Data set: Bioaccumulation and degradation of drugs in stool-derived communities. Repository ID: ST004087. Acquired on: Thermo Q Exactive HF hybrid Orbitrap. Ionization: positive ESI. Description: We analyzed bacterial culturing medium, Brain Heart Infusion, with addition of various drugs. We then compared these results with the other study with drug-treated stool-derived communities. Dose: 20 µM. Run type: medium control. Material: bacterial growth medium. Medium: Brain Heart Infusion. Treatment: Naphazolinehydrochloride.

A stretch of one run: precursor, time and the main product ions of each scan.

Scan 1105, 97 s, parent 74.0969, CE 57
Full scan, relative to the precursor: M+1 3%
56.0501 15
57.0340 5
57.0705 34
58.0658 6
65.9919 5
74.0970 999

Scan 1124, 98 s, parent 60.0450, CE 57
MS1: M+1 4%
60.0450 999
60.0673 7
60.0815 27

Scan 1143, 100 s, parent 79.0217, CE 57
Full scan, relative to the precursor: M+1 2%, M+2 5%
61.0113 232
62.0191 69
62.9905 45
63.9983 999
79.0217 947

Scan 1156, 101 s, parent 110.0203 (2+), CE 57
55.0297 205
67.0425 157
72.9379 183
82.0658 316
87.0044 999
96.0100 203
113.9643 477
115.7014 156
131.9758 197
158.5573 186

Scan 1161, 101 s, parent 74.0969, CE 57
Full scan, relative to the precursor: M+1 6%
56.0499 19
57.0341 10
57.0705 201
74.0970 999

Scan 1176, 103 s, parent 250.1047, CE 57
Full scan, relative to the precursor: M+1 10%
114.0665 999
207.9917 35

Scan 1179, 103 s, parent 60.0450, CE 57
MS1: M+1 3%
60.0450 999
60.0814 453

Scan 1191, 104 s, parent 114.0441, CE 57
72.0448 173
86.0717 999
104.0822 140

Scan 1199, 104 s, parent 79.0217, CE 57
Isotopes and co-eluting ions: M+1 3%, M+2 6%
61.0112 238
62.0191 74
62.9905 38
63.9983 999
79.0217 982

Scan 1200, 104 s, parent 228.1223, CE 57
86.0715 29
114.0665 999
115.0703 744

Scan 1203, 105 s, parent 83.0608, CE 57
55.0548 7
56.0501 99
83.0608 999

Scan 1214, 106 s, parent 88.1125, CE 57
57.0452 53
70.0657 70
88.1125 999

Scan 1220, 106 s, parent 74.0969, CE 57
56.0500 16
57.0341 12
57.0705 15
74.0969 999

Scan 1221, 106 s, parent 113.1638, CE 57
69.0452 999
70.0290 523
70.0657 423
86.0715 934
95.0614 300
96.0085 356

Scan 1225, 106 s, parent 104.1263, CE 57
58.0657 225
59.0735 54
60.0814 999
104.1288 22

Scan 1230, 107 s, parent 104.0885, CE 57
58.0657 211
59.0736 49
60.0814 999
104.0867 22

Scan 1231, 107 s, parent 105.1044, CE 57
58.0657 171
59.0691 194
60.0813 689
61.0847 999

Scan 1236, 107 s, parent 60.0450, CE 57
60.0450 999
60.0813 216

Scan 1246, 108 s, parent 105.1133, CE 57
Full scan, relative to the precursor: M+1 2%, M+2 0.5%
58.0657 32
59.0690 47
60.0813 143
61.0847 210
105.1107 999

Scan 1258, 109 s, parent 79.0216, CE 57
61.0112 239
62.0190 70
62.9905 39
63.9983 999
79.0217 989

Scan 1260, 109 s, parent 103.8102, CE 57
58.0657 234
59.0735 51
60.0813 999

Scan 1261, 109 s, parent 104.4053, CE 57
58.0657 236
59.0735 34
60.0813 999

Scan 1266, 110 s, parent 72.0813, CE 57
53.0391 7
55.0548 130
56.0501 14
57.0579 55
72.0813 999

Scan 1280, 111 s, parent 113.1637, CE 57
68.0498 999
96.0445 908

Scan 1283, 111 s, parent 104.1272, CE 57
58.0657 229
59.0736 39
60.0814 999

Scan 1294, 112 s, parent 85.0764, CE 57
68.0500 115
85.0764 999

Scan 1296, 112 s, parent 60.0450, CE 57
60.0450 999
60.0643 339
60.0813 66

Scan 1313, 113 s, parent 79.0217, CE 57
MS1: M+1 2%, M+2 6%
61.0112 228
62.0191 74
62.9905 39
63.9983 999
79.0217 972

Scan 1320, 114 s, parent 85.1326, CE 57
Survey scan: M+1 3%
85.0484 215
85.0763 999
85.0847 231
85.1203 205

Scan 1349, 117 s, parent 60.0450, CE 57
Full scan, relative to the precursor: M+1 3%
60.0450 999
60.0582 202
60.0643 636

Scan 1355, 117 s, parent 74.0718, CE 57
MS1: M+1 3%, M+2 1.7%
57.0453 999
74.0718 352

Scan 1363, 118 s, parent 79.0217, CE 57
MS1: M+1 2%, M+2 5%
61.0112 227
62.0191 72
62.9905 38
63.9983 999
79.0217 962

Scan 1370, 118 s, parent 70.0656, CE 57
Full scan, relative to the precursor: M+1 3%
68.0500 22
70.0656 999

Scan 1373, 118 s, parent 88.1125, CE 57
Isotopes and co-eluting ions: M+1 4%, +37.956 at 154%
53.0390 32
70.0657 461
71.0493 33
83.9949 32
88.1125 999

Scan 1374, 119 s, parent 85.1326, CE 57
68.0502 999
81.0533 847

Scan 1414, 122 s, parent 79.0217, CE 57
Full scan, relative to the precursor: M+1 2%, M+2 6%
61.0112 220
62.0191 72
62.9904 32
63.9983 999
79.0217 904

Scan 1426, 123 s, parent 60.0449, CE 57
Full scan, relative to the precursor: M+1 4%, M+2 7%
60.0450 999
60.0583 225
60.0643 706

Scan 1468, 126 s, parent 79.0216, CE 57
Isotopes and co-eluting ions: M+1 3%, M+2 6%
61.0113 225
62.0191 74
62.9905 41
63.9983 999
79.0217 944

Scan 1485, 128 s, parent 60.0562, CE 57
60.0451 176
60.0562 999
60.0641 171

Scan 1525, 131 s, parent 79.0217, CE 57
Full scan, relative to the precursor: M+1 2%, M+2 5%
61.0112 231
62.0191 73
62.9905 42
63.9983 999
79.0217 962

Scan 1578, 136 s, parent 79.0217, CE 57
61.0112 235
62.0191 73
62.9905 37
63.9983 999
79.0217 884

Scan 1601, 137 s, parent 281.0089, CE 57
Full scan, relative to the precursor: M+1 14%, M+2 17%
70.2541 11
281.0091 999

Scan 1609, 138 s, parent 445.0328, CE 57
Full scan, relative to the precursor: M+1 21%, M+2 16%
241.9980 999

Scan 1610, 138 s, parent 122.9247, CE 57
80.0499 999
96.0449 537
113.1209 401

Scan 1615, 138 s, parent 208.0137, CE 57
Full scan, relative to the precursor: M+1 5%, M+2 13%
121.0840 38
140.8510 27
208.0137 999

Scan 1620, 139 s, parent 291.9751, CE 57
122.9248 28
207.9901 23
208.0138 999

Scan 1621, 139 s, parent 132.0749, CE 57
86.0969 999

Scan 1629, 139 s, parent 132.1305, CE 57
86.0969 999

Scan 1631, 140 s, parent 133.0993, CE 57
86.0969 213
87.1002 999

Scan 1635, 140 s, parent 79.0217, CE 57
61.0112 227
62.0191 68
62.9905 41
63.9983 999
79.0217 959

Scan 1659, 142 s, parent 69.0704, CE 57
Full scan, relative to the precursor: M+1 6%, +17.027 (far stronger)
53.0028 386
53.0392 247
60.3994 175
61.1696 160
69.0703 999

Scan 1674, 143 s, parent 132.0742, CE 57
69.0705 148
86.0969 999

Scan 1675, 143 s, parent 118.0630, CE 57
58.0657 999
59.0735 531

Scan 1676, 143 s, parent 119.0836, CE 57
58.0657 745
59.0691 999
59.0735 305
60.0769 577

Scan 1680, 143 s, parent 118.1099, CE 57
58.0658 999
59.0736 589

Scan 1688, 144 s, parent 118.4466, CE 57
58.0657 999
59.0736 501

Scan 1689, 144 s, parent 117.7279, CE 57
58.0657 999
59.0736 490

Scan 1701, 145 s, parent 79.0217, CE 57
61.0112 244
62.0190 70
62.9905 39
63.9983 999
79.0217 941

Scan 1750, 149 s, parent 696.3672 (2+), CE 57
159.0509 18
226.0928 51
244.1033 62
288.0930 74
403.2679 126
422.2141 47
440.2240 36
568.3046 22
571.3574 27
696.3672 999

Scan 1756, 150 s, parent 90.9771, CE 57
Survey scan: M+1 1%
76.8231 843
87.8712 782
90.9768 999

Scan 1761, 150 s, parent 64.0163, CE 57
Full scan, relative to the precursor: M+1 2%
52.9792 999

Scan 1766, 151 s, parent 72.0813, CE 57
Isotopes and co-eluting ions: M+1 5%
53.0392 53
55.0548 999
56.0501 108
57.0579 441
72.0813 657

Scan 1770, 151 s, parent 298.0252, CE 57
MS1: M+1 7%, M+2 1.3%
162.0503 999

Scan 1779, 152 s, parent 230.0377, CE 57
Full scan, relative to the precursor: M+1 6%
70.0658 23
162.0502 999
184.1083 22

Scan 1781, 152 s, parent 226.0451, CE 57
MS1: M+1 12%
90.9770 13
110.0714 9
117.9877 6
209.1286 5
226.0452 999

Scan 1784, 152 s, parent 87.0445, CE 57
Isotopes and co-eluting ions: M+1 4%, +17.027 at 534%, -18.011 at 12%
69.0340 20
69.0531 7
70.0374 111
87.0445 999

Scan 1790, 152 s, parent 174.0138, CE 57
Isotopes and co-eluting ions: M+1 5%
65.8875 34
70.0657 131
71.0496 37
96.8597 34
114.0552 108
156.1018 59
174.0139 999

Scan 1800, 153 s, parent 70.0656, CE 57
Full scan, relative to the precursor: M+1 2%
68.0500 24
70.0656 999

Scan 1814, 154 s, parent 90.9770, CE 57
56.4084 814
65.0390 999

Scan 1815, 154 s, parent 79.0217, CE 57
61.0112 238
62.0191 67
62.9905 38
63.9983 999
79.0217 928

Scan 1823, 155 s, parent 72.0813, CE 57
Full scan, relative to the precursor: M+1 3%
53.0392 52
55.0548 999
56.0501 114
57.0579 444
72.0813 675

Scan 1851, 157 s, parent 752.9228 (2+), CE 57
115.0868 145
215.1391 526
226.1187 221
340.1617 131
453.2458 148
635.3510 180
636.3383 111
653.3615 382
852.4825 999
853.4855 149

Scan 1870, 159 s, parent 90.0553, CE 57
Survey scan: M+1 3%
90.0553 999

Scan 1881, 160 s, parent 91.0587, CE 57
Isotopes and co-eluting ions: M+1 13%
51.1029 120
55.5472 151
77.3757 125
77.7490 132
83.9931 151
91.0596 999

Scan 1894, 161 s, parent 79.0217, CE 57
61.0112 246
62.0190 73
62.9905 39
63.9983 999
79.0217 942

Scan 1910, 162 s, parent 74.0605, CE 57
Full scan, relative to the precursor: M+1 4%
56.0501 999
57.0341 431
74.0606 768

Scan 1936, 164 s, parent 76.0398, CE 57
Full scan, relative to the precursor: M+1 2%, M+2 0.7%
67.5516 44
76.0398 999

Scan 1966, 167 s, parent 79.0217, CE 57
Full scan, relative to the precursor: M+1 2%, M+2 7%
61.0112 234
62.0190 73
62.9905 34
63.9983 999
79.0217 968

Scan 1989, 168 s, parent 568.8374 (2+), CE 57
84.0449 179
84.0813 303
86.0969 140
115.0868 160
129.1024 115
213.0868 88
226.1187 260
230.1137 999
907.5615 426
908.5641 115

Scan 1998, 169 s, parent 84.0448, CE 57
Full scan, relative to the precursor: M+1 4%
56.0501 534
84.0448 999

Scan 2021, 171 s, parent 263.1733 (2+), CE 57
69.0704 87
70.0656 999
84.0812 200
86.0969 847
129.1023 71
147.1127 86
157.1337 613
185.1285 119
244.1655 225
341.2185 564

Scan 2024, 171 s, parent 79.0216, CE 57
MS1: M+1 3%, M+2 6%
61.0112 230
62.0190 67
62.9905 35
63.9983 999
79.0217 951

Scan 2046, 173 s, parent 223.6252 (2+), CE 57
56.0501 466
61.0112 460
70.0657 999
74.0605 150
84.0812 592
104.0532 435
129.1024 205
147.1130 150
199.6236 149
244.1656 220

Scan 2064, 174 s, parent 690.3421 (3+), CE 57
235.1187 259
269.1066 366
323.1710 276
331.1610 283
428.2137 999
747.8710 497
748.3715 490
821.4045 855
821.9061 884
822.4048 409

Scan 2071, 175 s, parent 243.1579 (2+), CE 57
69.0704 144
70.0657 739
83.0609 112
84.0449 148
84.0812 297
86.0969 999
129.1024 105
131.1181 87
147.1127 85
355.1978 163

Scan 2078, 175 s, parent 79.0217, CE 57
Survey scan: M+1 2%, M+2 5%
61.0112 228
62.0191 72
62.9905 41
63.9983 999
79.0217 959

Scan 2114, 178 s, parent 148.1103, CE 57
56.0501 49
57.0534 37
68.0580 28
84.0812 305
85.0845 999
131.0900 235

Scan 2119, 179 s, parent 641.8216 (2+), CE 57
93.0451 142
110.0716 999
217.1186 309
235.1189 176
269.1068 338
314.1710 948
397.1654 136
485.2408 131
641.8214 782
969.4719 578

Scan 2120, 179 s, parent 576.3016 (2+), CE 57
83.0609 201
84.0449 228
110.0716 999
155.0928 173
217.1186 253
235.1191 202
266.1250 165
314.1710 654
576.3014 544
838.4319 396

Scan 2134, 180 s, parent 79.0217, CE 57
61.0112 237
62.0190 75
62.9905 40
63.9983 999
79.0217 941

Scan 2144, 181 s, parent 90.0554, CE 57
56.9272 245
72.0813 821
84.0046 259
90.0552 999

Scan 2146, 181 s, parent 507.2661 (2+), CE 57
83.0609 162
84.0812 374
93.0451 113
110.0716 672
129.1024 120
244.1658 110
266.1614 45
507.2660 999
748.3699 54
770.3655 49

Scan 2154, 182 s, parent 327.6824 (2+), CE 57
56.0501 145
70.0657 96
83.0608 155
84.0813 999
86.0969 133
93.0451 95
110.0716 729
129.1025 125
319.1692 234
327.6824 314

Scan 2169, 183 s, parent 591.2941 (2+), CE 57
83.0609 165
84.0449 120
84.0812 318
110.0716 584
129.1023 105
178.1340 108
223.1553 143
332.1453 277
591.2933 999
850.4406 209

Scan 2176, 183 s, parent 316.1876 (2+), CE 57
56.0501 105
70.0657 316
83.0609 229
84.0813 250
93.0452 152
110.0716 999
129.1024 122
156.0770 250
316.1884 225
494.3095 94

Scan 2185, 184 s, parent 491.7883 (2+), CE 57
70.0657 93
83.0607 59
84.0813 248
86.0969 134
100.0761 369
110.0715 204
197.1278 77
425.7613 148
483.2767 82
491.7879 999

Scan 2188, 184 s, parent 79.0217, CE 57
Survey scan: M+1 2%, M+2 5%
61.0112 234
62.0191 77
62.9905 39
63.9983 999
79.0217 953

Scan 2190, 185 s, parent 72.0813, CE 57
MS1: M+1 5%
53.0392 49
55.0548 999
56.0501 107
57.0579 436
72.0813 725

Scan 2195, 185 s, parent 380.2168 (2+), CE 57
56.0500 168
70.0657 434
83.0608 291
84.0449 131
84.0812 491
93.0453 176
110.0716 999
129.1026 145
147.0764 96
380.2164 295

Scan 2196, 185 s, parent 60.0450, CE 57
54.1354 14
60.0450 999
